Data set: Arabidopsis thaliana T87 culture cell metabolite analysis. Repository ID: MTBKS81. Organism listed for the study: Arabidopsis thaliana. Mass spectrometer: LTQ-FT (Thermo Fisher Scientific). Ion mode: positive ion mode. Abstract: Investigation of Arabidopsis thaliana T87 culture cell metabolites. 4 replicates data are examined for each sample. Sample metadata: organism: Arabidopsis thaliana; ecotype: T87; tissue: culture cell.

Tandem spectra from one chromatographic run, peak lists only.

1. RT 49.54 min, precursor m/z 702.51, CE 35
{"peaks": [[317.23,1],[429.00,2],[539.21,3],[541.47,1],[573.40,100],[589.42,2],[667.26,2],[683.53,2],[684.66,10],[685.27,35]]}

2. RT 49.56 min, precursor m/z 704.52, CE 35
{"peaks": [[243.23,2],[317.30,1],[447.26,2],[573.42,99],[574.41,60],[575.42,87],[668.38,1],[685.05,100],[686.15,36],[687.04,39]]}

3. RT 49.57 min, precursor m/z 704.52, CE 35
{"peaks": [[243.30,1],[429.26,1],[447.23,1],[573.40,71],[574.42,44],[575.38,100],[667.28,1],[685.06,69],[686.21,33],[687.08,35]]}

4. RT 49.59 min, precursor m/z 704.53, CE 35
{"peaks": [[317.36,1],[447.28,2],[573.48,69],[574.50,44],[575.44,100],[667.31,1],[684.20,6],[685.09,68],[686.14,37],[687.03,35]]}

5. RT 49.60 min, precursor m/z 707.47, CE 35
{"peaks": [[451.25,7],[573.41,7],[576.38,50],[577.45,20],[595.40,100],[596.36,43],[687.19,4],[688.01,53],[689.07,18],[691.31,17]]}

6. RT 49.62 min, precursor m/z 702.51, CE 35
{"peaks": [[317.34,2],[539.35,2],[573.40,100],[589.20,3],[666.13,1],[667.49,2],[683.01,1],[684.46,5],[685.08,43]]}

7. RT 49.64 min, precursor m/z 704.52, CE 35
{"peaks": [[429.13,1],[449.37,1],[573.45,61],[574.43,44],[575.42,100],[668.21,1],[684.28,6],[685.06,53],[686.01,32],[686.97,46]]}

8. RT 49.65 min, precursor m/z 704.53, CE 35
{"peaks": [[429.38,2],[447.17,2],[573.49,82],[574.53,59],[575.46,100],[668.46,1],[684.43,11],[685.12,73],[686.16,36],[687.13,39]]}

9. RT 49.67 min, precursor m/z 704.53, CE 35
{"peaks": [[243.21,1],[449.17,1],[573.42,69],[574.46,50],[575.42,100],[668.24,1],[684.36,6],[685.10,64],[686.16,35],[687.11,35]]}

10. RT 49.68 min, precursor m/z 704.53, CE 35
{"peaks": [[407.27,1],[447.10,1],[449.29,1],[573.42,61],[574.43,48],[575.40,100],[684.48,13],[685.15,61],[686.14,35],[687.12,45]]}

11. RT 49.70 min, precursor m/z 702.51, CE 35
{"peaks": [[447.25,2],[573.45,100],[574.21,1],[589.62,2],[667.23,1],[683.35,1],[685.03,51]]}

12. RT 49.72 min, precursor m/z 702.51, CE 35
{"peaks": [[429.12,2],[447.19,1],[573.40,100],[589.40,3],[666.70,1],[667.47,1],[683.38,1],[685.05,51]]}

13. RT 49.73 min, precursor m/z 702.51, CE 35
{"peaks": [[429.13,1],[573.43,100],[588.56,2],[589.43,2],[590.49,1],[657.17,1],[683.33,1],[684.51,8],[685.14,40]]}

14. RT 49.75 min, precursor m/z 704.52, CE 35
{"peaks": [[243.39,1],[447.11,2],[573.45,70],[574.45,54],[575.41,100],[668.18,2],[684.45,11],[685.12,60],[686.12,38],[687.04,43]]}

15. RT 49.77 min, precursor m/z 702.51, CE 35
{"peaks": [[429.08,1],[573.46,100],[588.68,1],[589.54,1],[667.39,1],[684.44,6],[685.18,36]]}

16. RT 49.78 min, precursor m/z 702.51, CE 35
{"peaks": [[484.56,1],[573.44,100],[589.48,3],[667.47,1],[683.29,2],[684.44,6],[685.18,41]]}

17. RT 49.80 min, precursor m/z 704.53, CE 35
{"peaks": [[447.11,2],[573.46,52],[574.43,46],[575.43,100],[603.43,2],[668.06,2],[684.98,55],[686.10,35],[687.11,40]]}

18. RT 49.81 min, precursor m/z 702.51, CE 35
{"peaks": [[317.21,2],[429.12,1],[447.22,1],[573.43,100],[589.08,1],[589.79,1],[590.60,1],[666.88,1],[683.26,1],[685.11,48]]}

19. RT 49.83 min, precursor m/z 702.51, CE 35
{"peaks": [[317.35,1],[429.17,1],[573.38,100],[589.47,1],[665.27,1],[667.38,1],[683.30,1],[684.40,3],[685.15,46]]}

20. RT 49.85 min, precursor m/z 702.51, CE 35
{"peaks": [[317.36,1],[429.21,1],[539.36,1],[573.48,100],[589.31,2],[666.48,1],[684.06,3],[685.12,44]]}

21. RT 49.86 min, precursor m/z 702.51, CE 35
{"peaks": [[539.35,2],[573.41,100],[588.52,1],[589.44,2],[667.32,1],[683.35,1],[685.07,44]]}

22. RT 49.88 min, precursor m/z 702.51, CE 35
{"peaks": [[317.33,1],[447.24,1],[539.38,2],[573.41,100],[588.38,1],[589.43,2],[655.71,1],[667.54,2],[685.00,46]]}

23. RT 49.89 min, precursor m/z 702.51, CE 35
{"peaks": [[317.42,1],[447.09,1],[539.39,2],[573.41,100],[589.42,2],[666.50,1],[685.06,46]]}

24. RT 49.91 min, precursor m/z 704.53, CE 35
{"peaks": [[447.20,2],[573.43,69],[574.41,55],[575.39,100],[603.39,6],[656.74,1],[684.51,14],[685.15,59],[686.25,54],[687.23,40]]}

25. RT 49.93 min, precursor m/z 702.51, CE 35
{"peaks": [[447.06,1],[539.32,2],[573.39,100],[589.32,3],[667.28,1],[683.59,2],[684.53,4],[685.19,34]]}

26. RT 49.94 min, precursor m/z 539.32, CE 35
{"peaks": [[259.25,19],[303.18,15],[361.34,18],[377.34,100],[425.37,34],[465.22,15],[476.24,17],[501.74,17],[520.59,15],[521.45,19]]}

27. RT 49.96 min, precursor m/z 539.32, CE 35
{"peaks": [[185.15,15],[303.40,14],[377.33,100],[378.49,11],[425.41,16],[466.69,11],[471.02,29],[520.47,28],[521.42,36],[522.32,12]]}

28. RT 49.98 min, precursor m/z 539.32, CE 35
{"peaks": [[185.07,62],[186.16,14],[259.28,26],[279.14,12],[283.15,21],[377.34,100],[378.28,22],[419.17,10],[457.88,16],[524.28,10]]}

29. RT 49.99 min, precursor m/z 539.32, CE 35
{"peaks": [[185.11,56],[259.15,34],[260.24,8],[271.40,19],[377.26,100],[378.33,23],[520.43,10],[521.11,42],[529.70,12],[537.36,8]]}

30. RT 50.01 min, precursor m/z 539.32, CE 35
{"peaks": [[185.13,42],[259.13,67],[310.97,14],[377.30,100],[378.34,34],[413.25,13],[419.44,19],[430.99,14],[521.21,45],[522.20,14]]}

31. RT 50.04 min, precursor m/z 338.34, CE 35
{"peaks": [[212.23,11],[226.19,8],[240.33,9],[254.22,10],[282.30,10],[303.29,85],[304.31,22],[320.43,33],[321.29,100],[322.21,29]]}

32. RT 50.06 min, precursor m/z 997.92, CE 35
{"peaks": [[736.44,53],[904.50,42],[919.43,53],[945.66,41],[952.03,40],[965.01,34],[968.11,54],[977.58,100],[978.55,84],[979.17,91]]}

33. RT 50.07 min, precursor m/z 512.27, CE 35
{"peaks": [[451.16,24],[465.87,31],[467.12,24],[470.17,38],[471.23,37],[492.02,29],[493.18,38],[494.32,45],[495.26,100],[496.27,25]]}

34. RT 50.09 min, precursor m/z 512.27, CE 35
{"peaks": [[464.97,100],[466.88,60],[469.20,75],[470.21,66],[471.09,54],[490.94,83],[492.01,63],[493.07,83],[495.10,74],[497.51,51]]}

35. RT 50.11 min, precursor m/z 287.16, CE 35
{"peaks": [[244.96,41],[245.91,53],[247.03,17],[263.44,17],[264.61,20],[265.48,100],[266.54,51],[267.47,16],[273.87,36],[275.25,17]]}

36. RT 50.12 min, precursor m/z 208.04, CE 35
{"peaks": [[89.08,6],[133.06,13],[145.13,6],[151.18,23],[166.12,34],[166.89,100],[167.96,10],[185.86,6],[186.72,8],[187.67,13]]}

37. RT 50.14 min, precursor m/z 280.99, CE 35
{"peaks": [[239.76,100],[240.93,2],[256.77,2],[257.63,8],[259.65,2],[260.62,2]]}

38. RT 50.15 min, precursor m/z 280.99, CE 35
{"peaks": [[239.83,100],[241.02,2],[257.53,10],[259.05,1],[260.03,1],[261.10,1]]}

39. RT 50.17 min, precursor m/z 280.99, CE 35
{"peaks": [[239.78,100],[240.91,3],[256.86,2],[257.62,7],[258.78,1],[259.43,1],[260.24,1]]}

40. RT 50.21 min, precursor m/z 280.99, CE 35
{"peaks": [[239.79,100],[240.88,3],[256.93,2],[257.60,8],[258.87,1],[260.06,2],[261.08,1],[263.00,2],[265.17,1]]}

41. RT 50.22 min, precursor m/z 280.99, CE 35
{"peaks": [[239.84,100],[257.49,9],[259.66,1],[260.73,1],[262.97,2],[265.10,2]]}

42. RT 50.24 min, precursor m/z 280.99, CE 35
{"peaks": [[239.81,100],[240.79,4],[257.48,9],[259.86,1],[260.83,1],[263.01,3],[264.09,1],[265.15,3],[271.66,1]]}

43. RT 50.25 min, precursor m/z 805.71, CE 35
{"peaks": [[688.89,63],[689.69,100],[690.69,100],[691.91,67],[692.79,58],[759.68,50],[766.92,47],[781.00,44],[782.12,54],[789.15,70]]}

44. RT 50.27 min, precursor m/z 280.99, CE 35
{"peaks": [[239.77,100],[240.93,2],[256.86,2],[257.62,8],[259.13,1],[261.11,1],[261.95,1],[262.92,4],[264.13,2],[265.09,3]]}

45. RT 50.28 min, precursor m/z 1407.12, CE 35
{"peaks": [[1083.30,29],[1177.70,20],[1270.04,24],[1273.59,23],[1340.78,100],[1360.48,51],[1374.20,46],[1377.73,40],[1378.43,21],[1400.63,38]]}

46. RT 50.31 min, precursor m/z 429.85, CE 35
{"peaks": [[313.97,29],[314.91,27],[315.89,67],[329.77,52],[330.81,22],[356.85,33],[357.81,25],[384.84,100],[385.84,38],[402.63,28]]}

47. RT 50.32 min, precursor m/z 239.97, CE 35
{"peaks": [[194.96,1],[197.06,1],[198.94,100],[199.95,11],[216.68,15],[217.83,2],[221.09,8],[221.96,4],[222.96,3]]}

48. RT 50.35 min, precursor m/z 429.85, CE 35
{"peaks": [[313.99,8],[316.00,12],[329.88,14],[341.03,100],[341.99,34],[343.10,18],[358.00,11],[358.74,19],[359.71,10],[384.91,30]]}

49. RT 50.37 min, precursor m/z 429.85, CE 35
{"peaks": [[313.90,27],[314.92,27],[315.88,45],[329.87,45],[341.03,29],[356.93,33],[357.82,20],[384.89,100],[385.91,33],[402.55,26]]}

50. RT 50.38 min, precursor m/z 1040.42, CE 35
{"peaks": [[924.49,60],[960.07,65],[980.80,54],[988.83,56],[993.34,68],[1003.91,55],[1008.07,72],[1016.17,63],[1017.79,100],[1022.51,58]]}

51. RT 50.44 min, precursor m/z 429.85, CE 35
{"peaks": [[314.97,22],[315.93,48],[329.87,37],[341.03,100],[342.01,35],[356.85,23],[357.85,22],[358.75,29],[384.84,81],[385.82,22]]}

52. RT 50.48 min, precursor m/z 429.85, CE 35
{"peaks": [[313.97,30],[314.96,27],[315.90,59],[329.85,49],[341.03,26],[356.93,33],[357.84,28],[384.95,100],[385.92,36],[402.60,25]]}

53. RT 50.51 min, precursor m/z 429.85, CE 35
{"peaks": [[313.90,29],[314.91,35],[315.88,58],[329.80,53],[341.01,26],[356.85,37],[357.89,31],[384.87,100],[385.81,47],[402.65,25]]}

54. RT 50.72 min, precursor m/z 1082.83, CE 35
{"peaks": [[822.93,46],[824.44,48],[969.68,71],[996.12,48],[1035.53,71],[1047.41,42],[1051.38,70],[1052.09,100],[1057.07,77],[1061.50,52]]}
